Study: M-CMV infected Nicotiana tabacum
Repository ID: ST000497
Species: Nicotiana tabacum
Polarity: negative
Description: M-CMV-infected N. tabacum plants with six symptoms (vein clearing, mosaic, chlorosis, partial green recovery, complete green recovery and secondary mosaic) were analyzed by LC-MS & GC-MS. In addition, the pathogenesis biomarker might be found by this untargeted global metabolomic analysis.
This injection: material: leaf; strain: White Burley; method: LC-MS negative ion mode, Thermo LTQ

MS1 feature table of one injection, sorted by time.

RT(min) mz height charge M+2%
3.17 102.0 9.1e3 - -
3.17 244.0 5.1e5 1 1
3.17 242.1 5.0e5 1 -
3.17 486.9 4.8e4 - -
3.17 488.8 3.1e4 1 -
3.17 486.2 1.6e4 - -
3.17 509.1 7.2e3 - -
3.18 777.9 9.7e3 1 -
3.18 779.8 9.4e3 1 -
3.20 839.4 1.9e4 1 14
3.22 229.1 1.8e4 1 -
3.25 535.3 5.5e4 1 6
3.25 698.3 5.4e4 1 11
3.25 657.3 8.5e3 1 15
3.25 598.2 7.5e3 1 10
3.27 731.1 1.3e4 1 11
3.29 146.0 6.5e3 - -
3.33 417.3 9.3e3 1 -
3.34 837.4 1.9e4 1 13
3.34 803.1 1.0e4 1 -
3.34 159.1 8.1e3 - -
3.36 821.3 1.9e4 1 14
3.38 417.2 3.3e4 1 6
3.41 92.3 9.1e3 - -
3.46 449.3 3.9e4 1 10
3.47 837.3 8.2e3 1 18
3.47 454.8 2.4e4 - -
3.47 411.0 1.3e4 1 -
3.47 954.2 6.5e3 1 19
3.50 142.1 6.2e3 - -
3.55 299.2 4.2e4 1 4
3.58 92.3 1.5e4 - -
3.60 169.0 2.2e4 1 -
3.60 431.3 1.9e4 1 -
3.60 299.2 1.6e4 1 9
3.61 239.1 7.3e3 1 -
3.64 789.2 9.2e3 1 12
3.65 431.3 5.3e4 1 6
3.65 215.2 9.9e3 1 -
3.65 413.2 9.3e3 1 12
